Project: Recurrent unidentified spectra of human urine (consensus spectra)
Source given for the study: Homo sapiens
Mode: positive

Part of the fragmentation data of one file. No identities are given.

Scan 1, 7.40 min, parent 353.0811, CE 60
56.9649 100
118.0652 6
162.0226 17
163.0067 7
165.0223 10
180.0332 15
181.0172 11
192.0332 54
210.0437 62
228.0542 5

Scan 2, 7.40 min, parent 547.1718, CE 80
56.9650 49
97.9914 6
105.0336 8
116.0019 10
121.9915 14
130.0177 11
140.0020 87
142.0177 8
148.0282 10
150.0075 6
155.0127 5
158.0126 100
160.0283 8
167.0129 14
176.0230 9
183.0806 12
184.0646 5
185.0235 52
196.0646 5
201.0912 9
203.0342 11
213.0915 7

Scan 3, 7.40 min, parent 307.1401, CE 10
290.1372 1
307.1401 100

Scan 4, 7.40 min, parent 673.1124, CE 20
432.0539 100
450.0644 19
476.0436 12
494.0544 22

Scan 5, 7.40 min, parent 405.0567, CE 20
105.0338 100
106.0371 6
134.0603 13
180.0659 41
244.0134 7
262.0249 9
293.0277 4
302.0330 14
316.0299 7
320.0617 19
324.0294 6
325.0336 5
335.0916 6
385.0881 10
405.0616 37

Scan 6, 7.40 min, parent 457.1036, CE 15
328.0623 12
372.0564 9
397.0710 100
415.0815 22
416.0424 8

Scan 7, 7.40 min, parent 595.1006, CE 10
328.0624 11
372.0535 7
416.0424 100

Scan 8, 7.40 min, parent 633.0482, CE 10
202.0476 2
422.0545 1
423.0495 1
454.0941 3
457.0992 2
543.0167 2
543.5217 2
633.0486 100

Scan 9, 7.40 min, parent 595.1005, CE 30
105.0337 4
211.0043 11
271.0409 10
328.0623 100
346.0727 8
416.0438 4

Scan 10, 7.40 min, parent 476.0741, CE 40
105.0337 12
118.0654 20
210.0064 4
210.0197 4
211.0040 100
228.0306 14
229.0145 9
271.0406 23
328.0621 34
346.0725 8

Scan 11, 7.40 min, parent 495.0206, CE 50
192.0333 74
208.0281 43
210.0438 92
224.0232 14
226.0386 16
228.0544 9
236.0057 7
236.0231 38
238.9924 33
241.0257 10
252.0003 18
254.0159 89
254.0334 24
254.9874 14
257.0029 61
270.0107 67
272.0265 96
272.9979 16
275.0134 7
288.0213 100
290.0374 7
333.9729 16

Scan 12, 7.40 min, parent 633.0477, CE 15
202.0478 4
395.1276 1
423.0505 1
443.0330 1
454.0934 4
456.0973 1
457.0994 3
463.0026 1
463.5005 2
472.0007 3
543.0198 7
543.5197 6
544.0179 3
633.0486 100

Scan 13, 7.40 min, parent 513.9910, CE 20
220.0405 6
333.9735 22
334.9758 19
351.9837 6
375.0217 7
390.0452 100
408.0562 8
424.0322 9
425.0313 5
434.0346 24

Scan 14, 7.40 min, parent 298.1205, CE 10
120.0654 1
136.0617 1
166.0860 1
167.0894 1
168.0914 1
252.0866 1
256.9866 1
257.0442 2
257.9848 1
275.9955 1
279.2321 1
280.1097 2
298.1205 100

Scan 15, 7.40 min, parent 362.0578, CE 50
95.0493 5
105.0336 27
118.0652 100
210.0438 4
216.0136 5
234.0241 38

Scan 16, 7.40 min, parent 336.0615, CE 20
84.9583 11
168.0758 7
285.0504 13
295.0347 36
303.0610 10
313.0454 100
314.0489 5
331.0560 37

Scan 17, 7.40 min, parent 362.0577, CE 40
105.0336 28
118.0652 100
192.0332 6
201.0436 6
210.0437 8
216.0134 10
234.0241 41
244.0196 7
298.0657 5

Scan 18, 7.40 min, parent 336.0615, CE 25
84.9582 52
102.9689 13
111.0539 6
120.9796 5
168.0757 31
285.0503 51
295.0346 42
303.0609 42
313.0453 100
314.0487 5
331.0559 32

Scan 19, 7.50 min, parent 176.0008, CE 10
130.0656 9
134.0273 4
152.9391 11
152.9849 75
153.9928 6
170.9955 100
176.0009 82

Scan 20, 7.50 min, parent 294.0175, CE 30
105.0337 5
118.0653 8
150.9843 16
165.0481 10
208.0057 100
209.9850 15
219.9904 9
225.0323 29
226.0160 9
233.0009 6
252.9906 12
266.0335 5

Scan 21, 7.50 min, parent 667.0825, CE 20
213.0072 5
232.9970 4
237.0074 16
255.0180 9
265.0023 15
275.0079 7
283.0130 7
292.9970 69
311.0079 32
315.0181 6
330.9977 19
349.0082 8
353.0185 100
371.0291 37
391.0190 18

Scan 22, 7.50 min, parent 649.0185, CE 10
56.0225 8
60.0543 6
64.0677 5
99.9908 6
141.0861 10
171.0876 8
202.0474 31
224.0304 5
290.2279 8
305.0847 6
638.4946 8
649.0187 100

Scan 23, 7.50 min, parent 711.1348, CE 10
356.0450 8
394.0448 100
397.0732 4
412.0548 12
532.0775 27
535.0122 6

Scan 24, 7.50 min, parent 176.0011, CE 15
116.9723 5
130.0656 8
152.9849 82
170.9955 100
176.0009 20

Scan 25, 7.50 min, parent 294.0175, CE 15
208.0056 100
225.0322 50
226.0163 11
228.0302 5
233.0006 20
237.0265 6
247.9854 10
250.0274 98
251.0114 10
252.9910 12
253.0256 6
265.9960 12
276.0179 13

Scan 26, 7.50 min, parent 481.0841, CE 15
260.0035 7
302.0255 6
305.0641 9
403.0420 6
419.0923 5
421.0516 100

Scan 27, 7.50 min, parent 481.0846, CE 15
180.0659 6
260.0038 7
302.0261 7
403.0416 7
421.0519 100

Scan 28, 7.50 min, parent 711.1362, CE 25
126.8426 6
218.0138 15
236.0236 67
254.0341 34
278.0342 100
296.0436 24
306.0288 25
312.1874 6
314.0337 10
324.0396 8
332.0453 8
334.0241 82
352.0351 17
356.0442 55
374.0547 9
394.0451 92
394.9572 7
397.0722 11
412.0556 6
414.9456 10
538.4534 6
686.5541 6

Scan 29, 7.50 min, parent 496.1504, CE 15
58.0307 4
60.9993 5
105.0336 8
162.0552 15
177.9532 4
178.2278 14
180.0657 6
202.0473 7
224.0297 6
264.0989 5
307.0537 4
317.0909 6
333.9927 5
334.9937 5
383.0819 5
397.0719 10
398.0743 68
399.0091 4
411.1529 8
416.0851 11
451.9908 15
496.1497 100

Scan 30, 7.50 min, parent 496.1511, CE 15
162.0550 2
186.9909 1
220.1088 1
241.0729 1
264.0983 1
313.9664 1
318.8027 1
320.1153 1
326.1946 1
333.9913 1
334.9945 1
362.0923 2
383.0822 1
386.2654 1
397.0711 2
398.0747 11
402.0852 1
411.1521 2
415.7628 1
416.0850 2
452.1130 2
496.1502 100

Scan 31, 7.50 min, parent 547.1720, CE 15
105.0337 6
162.0551 4
178.2148 6
180.0657 5
202.0477 11
324.1233 15
338.1035 4
342.1353 8
356.1136 25
368.1084 4
386.0350 6
386.1240 100
404.1346 6
467.0410 14
517.1616 65
529.1640 4
547.1723 92

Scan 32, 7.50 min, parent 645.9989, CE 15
390.0094 100
428.0098 17

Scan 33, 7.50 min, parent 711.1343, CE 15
175.1273 4
274.0913 4
276.3149 4
334.0215 5
356.0443 12
374.0530 6
388.7960 4
394.0445 100
397.0725 5
412.0548 16
469.1797 4
490.9746 6
534.9679 5
535.0125 5
550.4733 4
552.9755 4

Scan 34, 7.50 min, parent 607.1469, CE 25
66.0856 4
69.8964 4
105.0336 6
127.0392 8
159.9269 5
192.0331 10
202.0473 7
210.0447 8
236.0237 37
254.0340 22
327.1025 14
328.0624 6
353.0811 4
391.4319 4
397.0713 100
415.0822 21
427.1866 4
527.7764 4
560.4939 4
580.4853 4

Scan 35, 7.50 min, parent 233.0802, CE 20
84.0808 7
100.9911 9
119.0019 27
137.0121 8
145.0176 24
163.0280 100
164.0009 21
164.9963 7
176.0007 10
179.9958 9
181.0386 9
182.0114 32
188.0155 80
189.0438 62
190.0311 7
192.0340 22
203.0118 28
207.0544 66
210.0063 11
210.0442 34
215.0901 16
216.0105 7

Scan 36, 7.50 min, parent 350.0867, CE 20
162.0918 4
174.0530 100
350.0858 18

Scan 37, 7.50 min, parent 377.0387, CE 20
176.9693 57
182.9950 5
183.0650 9
185.0111 15
188.9693 4
199.0266 6
201.0056 18
201.0161 4
201.0523 16
201.0754 16
203.0212 28
215.0221 8
216.0262 5
233.0700 5
243.0162 100
261.0266 9
271.0115 5
317.0160 14
334.9754 15

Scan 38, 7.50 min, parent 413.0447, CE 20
187.0029 9
214.9976 9
220.0425 5
233.0083 18
233.0692 5
234.0726 4
237.0068 7
237.0186 11
237.0553 9
237.0719 8
240.0163 7
255.0291 6
258.0265 6
265.0020 5
275.0187 10
292.9970 13
311.0072 5
325.0635 100
343.0740 8
353.0184 5
371.9895 4

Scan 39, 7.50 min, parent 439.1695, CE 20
263.1395 100
281.0190 7
375.1957 5

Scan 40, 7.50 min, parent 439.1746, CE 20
263.0897 6
263.1395 100
281.0193 9

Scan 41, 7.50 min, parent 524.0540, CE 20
344.9952 100
363.0058 47
426.0858 12
444.0969 13
524.0535 6

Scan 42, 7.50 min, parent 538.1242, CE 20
235.1217 5
250.2784 4
257.0336 11
274.9978 5
278.0338 10
298.0697 5
298.1195 11
299.0441 100
299.0750 4
317.0552 23
344.0798 5
352.0348 9
359.0384 6
359.0649 94
362.0908 11
383.8906 6
415.2317 4
531.0374 5

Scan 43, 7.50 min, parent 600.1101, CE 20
202.0476 4
260.0038 6
403.0416 11
421.0521 100

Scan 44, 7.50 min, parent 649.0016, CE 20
392.0106 8
393.0089 100
431.0100 9

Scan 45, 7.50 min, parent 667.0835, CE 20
206.8987 4
232.9979 4
237.0078 13
255.0191 5
265.0027 13
275.0082 6
283.0132 8
292.9976 63
303.0039 5
311.0080 28
315.0186 5
330.9980 16
335.0081 6
349.0101 7
353.0186 100
371.0290 30
391.0194 16
402.1931 4
411.0227 6
411.9914 5

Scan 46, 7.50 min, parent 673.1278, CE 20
90.9302 5
144.8265 6
148.0277 6
183.0036 20
299.0443 47
304.0927 5
317.0558 18
341.3674 5
359.0367 18
359.0654 100
454.3846 6
473.0142 6
487.2600 6
538.0184 5
578.7057 7

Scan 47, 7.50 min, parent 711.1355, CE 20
236.0234 7
254.0334 5
278.0337 31
296.0439 5
334.0240 32
352.0339 6
356.0446 30
374.0546 6
376.0339 6
394.0448 100
397.0744 6
412.0553 9
535.0121 4

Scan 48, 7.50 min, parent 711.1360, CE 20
79.0775 5
118.9565 6
170.8076 7
178.2260 24
203.2229 6
218.0151 7
222.0942 7
225.8981 6
236.0246 6
254.0338 8
256.1176 6
278.0342 25
312.9938 6
334.0242 30
354.1193 6
356.0445 28
394.0451 100
396.8533 6
412.0557 11
429.8712 6
587.1978 7
649.4156 5

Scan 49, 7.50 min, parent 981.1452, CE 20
292.9970 26
311.0080 10
315.0174 5
330.9983 11
353.0180 100
371.0288 37
391.0187 27
491.0495 5

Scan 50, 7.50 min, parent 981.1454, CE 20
178.2259 9
292.9964 26
311.0069 8
315.0172 4
330.9970 9
349.0092 5
353.0180 100
371.0285 41
391.0181 28

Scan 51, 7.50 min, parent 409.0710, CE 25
58.0654 43
59.0685 4
192.0336 9
210.0443 15
218.0130 13
232.1702 32
233.1286 6
233.1736 33
236.0236 100
248.0236 5
254.0342 60
266.0343 13
368.0449 8
383.0917 6
409.0712 12

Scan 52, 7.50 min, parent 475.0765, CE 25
105.0339 13
181.0275 4
219.9906 6
221.0224 38
223.0019 9
238.0012 4
252.0281 21
253.9964 7
265.0118 5
270.0429 65
283.0125 5
298.0377 6
314.0325 4
325.0483 17
327.0645 100
328.0628 15
354.1190 36
371.0543 67

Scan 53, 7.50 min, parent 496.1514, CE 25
105.0338 8
180.0659 3
220.1085 3
236.0232 11
237.0271 5
241.0724 63
254.0341 5
255.0372 3
264.0980 9
289.0501 3
320.1154 3
320.1498 3
335.0544 3
345.0672 3
362.0918 18
383.0819 4
393.9843 5
398.0748 19
409.1182 3
411.9958 3
416.0852 5
496.1502 100

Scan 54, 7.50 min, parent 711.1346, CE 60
56.9649 13
192.0333 72
210.0438 100
218.0132 7
228.0540 6
236.0231 49
254.0336 23

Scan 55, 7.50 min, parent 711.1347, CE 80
56.9650 100
162.0227 19
163.0067 14
165.0223 9
174.0227 8
178.2146 6
180.0334 20
181.0172 16
183.0325 5
190.9341 9
192.0333 95
210.0439 88
221.8256 5
228.0540 8
248.9554 11
266.9647 6
335.0779 4
352.1770 5
410.1742 4
477.1164 5
543.5030 4
576.5609 4

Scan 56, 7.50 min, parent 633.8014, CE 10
75.0711 1
159.9995 1
194.9805 1
200.0364 1
293.0799 1
311.3296 1
313.1852 1
320.0596 2
337.0529 3
351.9527 1
360.1336 2
363.6596 2
380.8988 1
392.9112 1
422.9841 2
457.1856 3
512.1390 2
533.7617 2
545.7893 1
546.6595 2
590.4092 1
633.8008 100

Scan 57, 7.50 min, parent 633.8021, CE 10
72.9453 1
125.8586 1
161.1393 1
226.0610 1
228.9971 1
251.0176 1
308.2520 1
312.9908 1
320.0972 1
371.6904 1
374.9803 1
381.8050 1
472.7284 1
512.1405 8
513.1437 2
529.4053 1
546.6287 1
553.9637 2
571.4123 1
592.4108 1
633.8017 100

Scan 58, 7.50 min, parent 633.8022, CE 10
148.1783 2
156.0631 2
219.0455 1
320.0597 6
327.1949 1
337.0532 2
404.9962 2
417.5113 1
429.4611 1
456.6756 1
457.1857 2
485.6512 1
495.1090 4
504.4336 1
512.1383 5
520.8174 1
533.7629 2
534.2639 2
633.8015 100

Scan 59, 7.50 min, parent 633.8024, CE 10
68.0203 2
82.0469 1
83.8705 1
131.9848 1
165.8013 1
173.8235 2
178.2258 2
202.0472 2
204.0878 1
254.9447 1
289.6934 1
308.1321 1
339.7183 2
415.3198 2
512.1412 10
513.1418 4
633.8016 100

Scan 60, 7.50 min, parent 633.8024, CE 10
50.9782 3
54.0012 4
101.9859 3
149.9540 3
256.9766 3
320.0601 7
337.0533 4
341.9765 3
345.0823 3
428.0744 3
494.9897 4
512.1423 4
633.8018 100

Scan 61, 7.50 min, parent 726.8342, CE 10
100.1143 4
146.1842 2
206.1452 3
226.1251 4
231.2226 4
292.1926 4
293.1631 3
326.0384 6
450.7216 3
459.8849 4
480.6744 4
486.7595 4
583.5568 3
589.7383 4
600.6729 4
624.3085 4
726.8337 100

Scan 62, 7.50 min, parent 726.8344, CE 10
60.0288 3
82.9066 2
91.9274 2
110.0710 4
178.2270 11
208.2131 3
267.0364 3
326.0359 4
348.8633 3
373.3887 3
447.1591 4
519.5988 2
537.8630 3
589.3423 4
622.5490 3
625.8593 3
627.3438 3
628.7729 3
635.8002 3
645.6044 3
685.3149 3
726.8331 100

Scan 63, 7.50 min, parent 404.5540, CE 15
105.0339 100
106.0372 6
134.0604 25
135.0685 10
162.0556 6
180.0660 82
181.0692 6
229.0478 10
244.0136 7
262.0013 6
293.0289 6
302.0338 25
315.0237 9
316.0299 23
320.0619 23
324.0297 43
325.0341 11
347.0336 5
364.0521 10
365.0435 6
382.0628 18
385.0883 26
